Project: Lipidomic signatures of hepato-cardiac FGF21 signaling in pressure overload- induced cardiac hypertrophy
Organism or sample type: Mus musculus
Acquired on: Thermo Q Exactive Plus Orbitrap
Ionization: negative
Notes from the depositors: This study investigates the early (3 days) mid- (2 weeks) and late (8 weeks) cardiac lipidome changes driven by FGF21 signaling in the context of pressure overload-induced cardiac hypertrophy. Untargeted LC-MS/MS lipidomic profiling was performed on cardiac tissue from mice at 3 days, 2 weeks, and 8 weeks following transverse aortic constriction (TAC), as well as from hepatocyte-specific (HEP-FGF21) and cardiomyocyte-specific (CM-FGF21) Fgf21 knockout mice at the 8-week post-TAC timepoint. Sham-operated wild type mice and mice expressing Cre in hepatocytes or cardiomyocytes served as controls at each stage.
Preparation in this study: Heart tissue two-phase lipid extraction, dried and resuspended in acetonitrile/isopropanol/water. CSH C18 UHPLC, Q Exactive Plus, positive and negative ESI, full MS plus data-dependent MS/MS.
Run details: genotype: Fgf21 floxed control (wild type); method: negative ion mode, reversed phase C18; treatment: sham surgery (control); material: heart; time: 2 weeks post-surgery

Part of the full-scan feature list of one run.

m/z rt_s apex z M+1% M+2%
258.9007 637 2.5e5 - - -
920.4356 637 1.4e5 - - -
773.8376 637 1.1e5 - - -
697.0483 637 7.7e4 - - -
509.0444 637 7.3e4 - - -
922.4762 638 3.1e5 - - -
582.5306 638 1.4e5 - - -
851.4727 638 1.2e5 - - -
559.0414 638 9.3e4 - - -
893.4441 638 8.2e4 - - -
1327.0751 638 7.7e4 - - -
331.0229 638 7.5e4 - - -
710.5042 639 2.7e5 1 51 -
403.2629 639 8.9e4 - - -
689.0616 639 6.5e4 - - -
843.5356 639 1.3e5 - - -
775.2499 639 9.6e4 - - -
921.4398 639 9.4e4 1 77 -
659.0361 639 8.9e4 - - -
915.4412 639 8.2e4 - - -
679.0420 639 8.2e4 - - -
427.0413 639 6.7e4 - - -
589.0323 640 7.3e4 - - -
363.0293 640 6.6e4 - - -
781.5571 640 3.0e5 1 37 -
584.5264 640 1.5e5 - - -
242.1761 640 6.6e4 - - -
842.5332 641 2.0e5 - - -
918.4366 641 1.5e5 1 69 -
925.4784 641 1.3e5 - - -
701.0451 641 7.2e4 - - -
537.0388 641 6.9e4 - - -
539.0352 641 6.8e4 - - -
425.0260 641 6.5e4 - - -
900.4871 642 3.0e5 1 67 23
545.0258 642 9.2e4 - - -
541.0508 642 8.8e4 - - -
555.0293 642 7.2e4 - - -
585.5303 642 6.9e4 - - -
657.0570 642 6.5e4 - - -
419.2575 642 6.4e4 - - -
693.0388 643 6.6e4 - - -
661.0321 644 6.7e4 - - -
581.5271 645 3.3e5 - - -
473.2831 645 1.1e5 - - -
1132.7336 645 1.0e5 - - -
230.9878 645 7.9e4 - - -
222.8839 646 9.4e4 - - -
628.5530 646 2.0e5 1 51 -
1245.7070 646 1.9e5 1 103 48
633.5584 646 6.9e4 - - -
1131.7308 647 1.6e5 - - -
695.5049 647 8.0e4 - - -
1085.7243 647 7.2e4 - - -
335.0343 647 6.6e4 - - -
949.4905 647 6.5e4 - - -
517.0312 648 6.7e4 - - -
952.4869 648 1.1e5 - - -
913.4454 648 7.5e4 - - -
872.5435 648 7.1e4 - - -
953.4857 649 3.2e5 1 66 -
230.9880 650 7.9e4 - - -
245.0044 650 8.7e4 - - -
955.4904 651 7.2e4 - - -
337.0300 653 1.2e5 - - -
230.9882 653 9.6e4 - - -
563.0338 653 6.5e4 - - -
792.6045 653 1.5e5 - - -
1235.8012 654 1.5e5 1 104 -
621.0386 654 6.8e4 - - -
343.8536 657 6.9e4 - - -
212.9974 660 9.4e4 - - -
178.9768 660 6.5e4 - - -
332.8275 660 1.7e5 - - -
256.9065 661 1.3e5 - - -
704.5252 661 7.8e4 - - -
314.8612 662 8.1e4 - - -
322.7984 662 8.0e4 - - -
834.5309 662 7.3e4 - - -
230.9881 662 6.8e4 - - -
215.8454 663 3.2e5 - - -
895.6287 663 2.9e5 1 32 -
199.8503 663 2.8e5 - - -
287.9041 663 1.5e5 - - -
359.8464 663 1.3e5 - - -
349.8175 663 7.3e4 - - -
401.8814 663 1.5e5 1 35 -
301.9561 663 1.4e5 - - -
219.8324 663 9.2e4 - - -
229.8613 663 8.5e4 - - -
259.9012 664 2.4e5 - - -
152.9958 664 9.9e4 - - -
216.8456 665 7.7e4 - - -
198.8637 666 3.3e5 - - -
804.5779 666 1.2e5 - - -
762.5462 666 8.3e4 - - -
212.9102 667 3.2e5 - - -
925.4918 667 2.0e5 - - -
924.4943 667 6.5e4 - - -
622.5426 668 3.0e5 1 44 -
202.8565 668 1.8e5 - - -
737.5234 668 7.9e4 - - -
907.6286 669 2.1e5 1 27 -
926.4938 669 1.1e5 1 39 -
230.9883 669 7.4e4 - - -
736.5206 669 1.4e5 - - -
876.4876 669 8.9e4 1 69 -
193.0862 669 8.2e4 - - -
399.0268 669 6.6e4 - - -
814.5985 670 2.8e5 - - -
383.0157 671 1.0e5 - - -
802.5785 671 8.9e4 - - -
840.6138 672 2.2e5 1 44 -
243.9530 672 1.1e5 - - -
815.6019 672 1.3e5 - - -
336.9936 674 7.8e4 - - -
230.9879 675 8.1e4 - - -
860.5826 675 6.4e4 - - -
940.4874 676 1.8e5 - - -
931.4567 676 9.7e4 - - -
615.0464 676 7.8e4 - - -
298.9964 676 7.3e4 - - -
860.5438 676 1.4e5 1 56 -
287.0127 676 7.7e4 - - -
1089.4164 676 7.6e4 1 94 -
892.4821 677 3.2e5 1 68 23
800.4550 678 1.1e5 1 48 -
850.4622 678 7.1e4 - - -
409.0312 678 6.5e4 - - -
220.8869 678 1.4e5 - - -
222.8840 678 9.7e4 - - -
305.0033 678 6.9e4 - - -
849.4587 679 1.6e5 - - -
868.4820 679 9.0e4 1 70 -
230.9880 679 7.9e4 - - -
161.9125 679 6.8e4 - - -
703.5394 680 7.8e4 - - -
421.0122 680 7.1e4 - - -
737.5756 681 6.8e4 - - -
262.9953 682 1.1e5 - - -
917.4858 683 1.8e5 1 54 -
866.6297 683 1.7e5 - - -
731.5441 683 8.4e4 - - -
633.0375 683 8.2e4 - - -
230.9882 683 7.4e4 - - -
736.5723 683 1.4e5 - - -
547.0584 683 6.6e4 - - -
746.5512 684 1.8e5 1 40 -
730.5407 685 1.7e5 - - -
265.0108 685 1.0e5 - - -
867.6332 685 9.3e4 - - -
289.0120 685 7.8e4 - - -
230.9878 687 7.5e4 - - -
245.0041 687 6.7e4 - - -
818.5334 688 1.1e5 1 58 -
898.4767 689 1.8e5 - - -
889.4459 689 1.0e5 1 60 43
230.9882 689 7.5e4 - - -
595.0230 692 7.1e4 - - -
932.6402 693 9.7e4 1 66 -
728.5523 693 6.9e4 - - -
194.9234 693 6.7e4 - - -
743.5981 695 3.3e5 1 62 -
951.5603 695 1.9e5 - - -
953.5608 695 1.8e5 - - -
871.6169 695 1.5e5 1 56 -
775.5141 695 1.1e5 - - -
820.6196 695 9.8e4 - - -
917.6076 695 2.7e5 1 65 25
743.6124 695 2.1e5 - - -
878.4920 695 1.7e5 - - -
844.5488 696 9.2e4 - - -
467.0144 696 8.0e4 - - -
245.0042 696 7.3e4 - - -
239.0144 696 6.5e4 - - -
952.5594 696 2.7e5 - - -
783.5653 696 8.9e4 - - -
301.0121 696 7.7e4 - - -
880.4815 697 2.1e5 1 59 -
929.4851 697 1.2e5 - - -
793.6004 697 1.1e5 - - -
744.6147 697 8.9e4 - - -
413.0259 697 6.9e4 - - -
756.5559 698 1.3e5 - - -
927.4960 698 1.1e5 - - -
230.9879 698 7.2e4 - - -
525.0193 698 6.4e4 - - -
930.4879 699 7.2e4 - - -
924.4928 700 1.5e5 - - -
915.4619 700 9.4e4 1 55 -
827.6208 701 9.3e4 1 64 -
427.0214 701 7.2e4 - - -
802.5777 703 1.6e5 - - -
889.4916 703 7.7e4 - - -
379.0208 703 6.5e4 - - -
449.0237 704 9.0e4 - - -
493.0498 705 6.5e4 - - -
230.9881 705 8.7e4 - - -
212.9973 706 1.0e5 - - -
198.8636 706 8.6e4 - - -
746.5715 706 6.6e4 - - -
920.5707 707 8.4e4 1 60 -
545.0258 708 7.6e4 - - -
874.5803 708 6.6e4 - - -
702.5458 708 2.3e5 1 47 -
201.8582 708 1.6e5 - - -
809.6023 709 2.0e5 - - -
212.9102 709 1.9e5 - - -
955.5231 709 1.5e5 1 62 -
215.8453 709 1.0e5 - - -
245.0043 709 9.5e4 - - -
230.9881 709 7.5e4 - - -
258.9009 709 2.2e5 - - -
954.5240 710 8.9e4 - - -
794.5732 712 1.2e5 - - -
359.8464 712 7.3e4 - - -
909.6448 713 1.2e5 1 37 -
332.8274 713 9.1e4 - - -
212.9973 713 8.8e4 - - -
531.0270 713 7.1e4 - - -
341.8580 713 2.7e5 - - -
343.8535 713 1.1e5 - - -
369.0361 714 8.9e4 - - -
795.5758 714 7.1e4 - - -
351.0456 714 6.5e4 - - -
340.8602 715 1.5e5 - - -
202.9930 715 1.1e5 - - -
212.9973 715 9.7e4 - - -
314.8610 715 8.2e4 - - -
365.0049 715 7.4e4 - - -
515.0517 715 6.4e4 - - -
240.9904 716 6.8e4 - - -
351.0092 716 1.3e5 - - -
433.0121 716 1.0e5 - - -
415.0216 717 1.2e5 - - -
401.0424 717 8.1e4 - - -
233.0040 717 1.4e5 - - -
593.0438 717 7.0e4 - - -
193.9258 718 3.0e5 - - -
205.0086 719 8.9e4 - - -
499.0408 719 6.4e4 - - -
241.0103 720 1.8e5 - - -
321.0184 721 8.8e4 - - -
305.0033 721 7.4e4 - - -
353.0247 721 8.9e4 - - -
245.0042 721 7.9e4 - - -
827.4737 722 1.6e5 - - -
187.9772 722 1.1e5 - - -
575.0531 722 6.4e4 - - -
419.0330 723 9.2e4 - - -
230.9879 723 7.9e4 - - -
281.0058 723 6.9e4 - - -
252.9906 723 7.0e4 - - -
874.4771 724 1.3e5 - - -
894.6250 724 1.1e5 1 50 -
826.4712 724 2.7e5 - - -
876.4769 724 2.2e5 - - -
255.0262 724 7.3e4 - - -
836.6205 726 1.2e5 - - -
387.0269 726 1.1e5 - - -
395.0154 726 8.3e4 - - -
397.0310 726 8.1e4 - - -
527.0153 726 6.7e4 - - -
274.9961 726 6.6e4 - - -
980.5397 727 2.0e5 - - -
373.0111 727 1.4e5 - - -
183.0065 727 7.5e4 - - -
541.0311 727 7.2e4 - - -
772.5881 727 1.9e5 - - -
947.5889 728 1.1e5 - - -
822.5811 728 1.1e5 - - -
365.0248 728 9.2e4 - - -
983.5408 728 9.2e4 - - -
901.5993 728 7.6e4 - - -
565.0124 728 7.3e4 - - -
399.0268 728 7.2e4 - - -
236.9790 728 7.2e4 - - -
451.0393 728 9.4e4 - - -
773.5904 729 9.2e4 - - -
870.6245 729 7.0e4 1 82 -
212.9973 730 1.1e5 - - -
229.0090 730 1.0e5 - - -
255.0062 730 6.9e4 - - -
491.0341 730 6.5e4 - - -
849.5987 731 7.2e4 - - -
221.0038 731 7.0e4 - - -
180.9908 731 6.9e4 - - -
563.0335 731 6.9e4 - - -
772.5726 731 6.8e4 - - -
764.5613 731 6.5e4 - - -
900.5964 731 1.5e5 - - -
323.0140 731 1.4e5 - - -
978.5754 731 6.8e4 - - -
946.5860 732 1.8e5 - - -
790.5671 732 1.7e5 - - -
355.0204 732 1.7e5 - - -
152.9958 732 1.2e5 - - -
447.0278 732 1.1e5 - - -
769.6153 732 9.2e4 - - -
483.0456 732 7.5e4 - - -
224.9952 732 7.1e4 - - -
313.0124 732 6.5e4 - - -
927.5066 733 7.6e4 - - -
164.9958 733 6.9e4 - - -
459.0280 733 6.9e4 - - -
937.4903 733 7.8e4 - - -
154.9914 734 8.7e4 - - -
185.0022 734 7.5e4 - - -
248.9992 734 7.2e4 - - -
305.0233 735 1.1e5 - - -
501.0365 735 8.8e4 - - -
245.0042 735 8.7e4 - - -
187.1061 735 8.3e4 - - -
212.9972 735 1.0e5 - - -
230.9882 735 8.5e4 - - -
435.0276 737 7.7e4 - - -
377.0051 737 7.6e4 - - -
627.5326 737 3.1e5 1 45 -
678.5300 737 2.6e5 1 39 -
279.0066 737 7.7e4 - - -
327.0079 737 6.9e4 - - -
363.0096 738 8.2e4 - - -
182.9864 738 7.1e4 - - -
451.0028 739 8.3e4 - - -
206.9880 739 1.1e5 - - -
943.5007 740 9.9e4 - - -
230.9883 740 9.0e4 - - -
273.0170 741 1.2e5 - - -
636.5582 741 6.9e4 - - -
212.9973 741 9.7e4 - - -
180.9725 741 8.6e4 - - -
303.0076 741 7.7e4 - - -
415.0020 741 6.4e4 - - -
245.0043 742 8.7e4 - - -
209.0037 743 1.3e5 - - -
768.5565 743 2.1e5 1 56 -
218.9881 743 1.5e5 - - -
547.0218 743 7.8e4 - - -
967.5016 744 1.5e5 - - -
844.5873 745 1.3e5 1 62 -
200.1185 745 1.3e5 - - -
968.5034 747 7.6e4 - - -
287.0127 748 6.5e4 - - -
331.8296 749 6.8e4 - - -
413.0261 749 6.5e4 - - -
301.9561 750 1.3e5 - - -
178.9768 751 8.2e4 - - -
883.6283 752 2.6e5 - - -
334.8245 753 6.8e4 - - -
212.9974 753 9.3e4 - - -
314.8611 753 8.5e4 - - -
307.0026 753 7.2e4 - - -
230.9881 754 7.0e4 - - -
287.9040 756 1.7e5 - - -
173.9251 757 1.2e5 - - -
206.9720 757 1.1e5 - - -
216.8456 757 7.8e4 - - -
243.9136 757 7.4e4 - - -
358.8485 758 8.2e4 - - -
802.5775 759 3.0e5 1 71 -
908.6409 759 2.1e5 1 56 18
230.9882 761 8.6e4 - - -
183.8552 761 6.7e4 - - -
229.8613 761 1.2e5 - - -
212.9973 761 8.7e4 - - -
764.5612 761 7.5e4 - - -
1007.5547 761 6.9e4 1 72 -
200.8506 763 7.3e4 - - -
332.8275 763 2.0e5 - - -
359.8463 763 1.4e5 - - -
356.9996 765 8.9e4 - - -
401.8815 765 1.8e5 1 36 -
243.9530 766 1.1e5 - - -
322.7983 766 7.8e4 - - -
250.9949 768 1.4e5 - - -
256.9065 768 1.2e5 - - -
339.0089 768 1.1e5 - - -
219.8323 768 1.1e5 - - -
319.0027 768 1.0e5 - - -
577.0321 768 6.6e4 - - -
778.5659 770 1.3e5 - - -
230.9879 770 6.8e4 - - -
234.9997 771 9.5e4 - - -
260.8992 771 6.6e4 - - -
914.6053 772 1.5e5 1 61 -
626.5296 772 8.8e4 - - -
800.6274 773 2.6e5 1 52 17
183.9163 773 6.4e4 - - -
653.5487 773 3.1e5 1 43 -
202.8565 773 1.7e5 - - -
456.8333 773 6.5e4 - - -
259.9012 774 2.4e5 - - -
230.9878 774 7.5e4 - - -
264.9911 774 7.3e4 - - -
161.9125 774 6.8e4 - - -
381.0001 774 6.6e4 - - -
212.9974 774 1.1e5 - - -
222.8840 774 6.9e4 - - -
704.5460 775 1.3e5 - - -
349.8173 775 1.0e5 - - -
